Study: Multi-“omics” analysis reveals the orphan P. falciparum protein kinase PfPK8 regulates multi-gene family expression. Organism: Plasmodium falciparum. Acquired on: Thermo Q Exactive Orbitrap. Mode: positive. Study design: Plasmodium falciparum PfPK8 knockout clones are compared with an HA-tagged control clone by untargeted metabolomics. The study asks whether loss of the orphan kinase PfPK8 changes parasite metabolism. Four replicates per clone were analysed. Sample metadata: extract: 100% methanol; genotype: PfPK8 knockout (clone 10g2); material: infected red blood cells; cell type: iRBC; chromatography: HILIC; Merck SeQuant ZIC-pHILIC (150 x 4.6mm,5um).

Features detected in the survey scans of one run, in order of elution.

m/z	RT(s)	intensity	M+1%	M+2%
272.172	919	5.8e5	-	-
507.181	919	3.9e5	39	-
316.161	919	3.5e5	-	-
427.231	919	3.3e5	-	-
474.185	919	2.8e5	-	-
248.053	919	2.4e5	-	-
104.059	919	1.8e5	-	-
277.731	919	1.5e5	-	-
131.118	919	1.1e5	-	-
315.159	920	3.8e5	-	-
599.401	920	2.1e5	-	-
485.332	920	1.6e5	-	-
348.071	920	1.4e5	-	-
104.098	920	1.1e5	-	-
245.186	921	1.4e5	-	-
257.150	921	1.3e5	-	-
455.253	921	1.2e5	-	-
235.093	922	5.2e5	-	-
231.027	922	4.2e5	-	-
105.068	922	1.6e5	-	-
405.198	922	1.6e5	-	-
123.040	922	1.6e5	-	-
253.008	923	3.6e5	-	-
146.165	923	2.5e5	-	-
266.148	923	2.4e5	-	-
335.193	923	1.4e5	-	-
222.029	923	1.1e5	-	-
330.074	924	2.5e5	-	-
358.208	924	2.2e5	19	-
178.059	924	1.7e5	-	-
284.172	924	1.4e5	-	-
348.757	924	1.4e5	-	-
104.060	925	3.1e5	-	-
409.154	925	1.8e5	-	-
397.208	925	1.4e5	-	-
104.064	926	9.9e5	-	-
415.230	926	6.8e5	22	-
104.080	926	5.9e5	-	-
340.216	926	5.3e5	43	-
104.076	926	4.8e5	-	-
156.064	926	4.2e5	-	-
340.316	926	2.7e5	-	-
473.236	926	2.5e5	-	-
156.095	926	2.4e5	-	-
453.276	926	1.8e5	-	-
200.201	927	2.7e5	-	-
216.159	927	2.5e5	-	-
270.069	927	2.5e5	-	-
333.177	927	2.1e5	-	-
342.143	928	2.3e5	-	-
345.140	928	1.4e5	-	-
526.875	928	1.4e5	-	-
188.128	928	1.4e5	-	-
246.134	928	1.2e5	-	-
292.114	929	7.2e5	-	-
190.107	929	1.3e5	-	-
334.185	929	1.3e5	-	-
459.220	929	1.2e5	-	-
221.077	930	9.1e5	8	-
306.059	930	6.1e5	-	-
120.966	930	2.6e5	-	-
184.091	930	2.5e5	-	-
256.928	930	1.9e5	-	-
218.943	930	1.9e5	-	-
453.411	930	1.7e5	-	-
340.805	930	1.7e5	-	-
122.089	930	1.5e5	-	-
394.104	930	2.9e5	-	-
414.882	930	2.5e5	-	-
213.016	930	1.7e5	-	-
97.028	930	1.3e5	-	-
323.144	930	1.2e5	-	-
417.161	930	1.2e5	-	-
238.045	930	1.2e5	-	-
98.984	932	1.1e6	-	-
174.016	932	6.9e5	-	-
437.133	932	4.1e5	28	-
491.892	932	3.8e5	-	-
340.192	932	1.2e5	-	-
146.081	933	4.9e5	-	-
341.054	933	3.0e5	-	-
336.894	933	2.1e5	-	-
419.315	933	1.2e5	-	-
340.315	933	3.1e5	-	-
184.056	933	2.6e5	-	-
438.842	933	2.5e5	-	-
340.717	933	2.2e5	-	-
116.011	934	1.2e6	-	-
152.055	934	9.9e5	-	-
416.860	934	8.2e5	-	-
363.187	934	3.3e5	17	-
294.938	934	2.7e5	-	-
422.035	934	2.6e5	-	-
476.202	934	2.3e5	14	-
417.049	934	2.2e5	-	-
336.069	934	1.9e5	-	-
392.915	934	1.8e5	-	-
514.837	934	1.7e5	-	-
187.126	934	1.6e5	-	-
150.027	934	1.4e5	-	-
269.194	934	1.2e5	-	-
213.988	934	1.2e5	-	-
636.948	935	1.3e5	-	-
462.349	935	1.2e5	-	-
336.099	936	3.3e5	-	-
302.565	936	2.0e5	-	-
112.051	936	1.3e5	-	-
340.203	937	1.8e5	-	-
521.903	937	1.7e5	-	-
340.328	937	1.3e5	-	-
106.040	937	1.3e5	-	-
356.756	937	1.2e5	-	-
433.887	937	1.2e5	-	-
213.160	938	1.4e5	-	-
152.055	939	6.3e5	-	-
424.114	939	3.8e5	-	-
360.140	939	3.7e5	-	-
204.027	939	3.7e5	-	-
262.103	939	3.2e5	-	-
362.156	939	3.0e5	-	-
343.306	939	1.7e5	-	-
196.133	939	1.3e5	-	-
714.153	939	1.2e5	55	-
816.702	939	1.2e5	-	-
459.902	940	4.6e5	-	-
334.259	940	1.4e5	-	-
460.091	941	1.0e6	13	-
106.042	941	2.4e5	-	-
106.058	941	2.2e5	-	-
465.078	941	2.1e5	-	-
88.039	942	3.7e5	-	-
502.945	942	2.7e5	-	-
601.111	942	2.6e5	-	-
111.044	942	2.5e5	-	-
240.003	943	3.2e5	-	-
300.203	943	2.3e5	-	-
177.091	943	1.9e5	-	-
337.980	943	1.7e5	-	-
114.055	943	1.6e5	-	-
545.986	943	1.4e5	-	-
294.207	943	1.2e5	-	-
347.167	943	1.2e5	-	-
152.055	944	5.8e5	-	-
366.079	944	2.2e5	-	-
340.315	944	2.0e5	-	-
478.999	944	2.0e5	-	-
144.031	944	1.4e5	-	-
120.066	944	1.3e5	-	-
247.069	944	1.2e5	-	-
142.039	945	2.5e5	-	-
475.204	946	6.0e5	-	-
815.971	946	1.5e5	-	-
313.249	946	1.5e5	-	-
226.144	946	1.3e5	-	-
913.947	946	1.2e5	-	-
347.249	946	1.2e5	-	-
348.070	946	1.2e5	-	-
309.129	947	7.0e5	15	-
166.050	947	4.1e5	-	-
522.041	947	3.7e5	-	-
620.018	947	3.6e5	-	-
223.097	947	3.5e5	-	-
381.022	947	3.5e5	-	-
717.995	947	2.3e5	-	-
410.122	947	1.5e5	-	-
101.071	947	1.4e5	-	-
410.769	947	1.2e5	-	-
565.083	948	9.3e5	13	-
663.060	948	4.4e5	-	-
159.076	948	2.9e5	-	-
859.015	948	2.6e5	-	-
706.103	948	2.4e5	-	-
804.078	948	2.3e5	-	-
813.683	948	2.2e5	39	-
156.063	948	2.2e5	-	-
956.990	948	2.0e5	-	-
212.074	948	1.3e5	-	-
542.220	949	4.3e5	32	-
248.161	949	2.4e5	-	-
902.055	949	1.9e5	-	-
142.041	949	1.6e5	-	-
1000.032	949	1.4e5	-	-
423.118	949	1.3e5	-	-
176.103	950	9.7e5	7	-
171.101	950	8.4e5	13	-
144.982	950	7.3e5	-	-
761.037	950	3.3e5	-	-
239.106	950	2.8e5	-	-
100.112	950	2.4e5	-	-
353.114	950	2.3e5	-	-
199.611	950	1.3e5	-	-
225.160	950	1.2e5	-	-
122.096	951	2.5e5	-	-
232.154	951	1.5e5	-	-
342.196	951	1.3e5	-	-
544.021	951	1.3e5	-	-
305.028	953	5.2e5	-	-
362.131	953	2.7e5	-	-
446.047	953	2.2e5	-	-
489.159	953	1.7e5	-	-
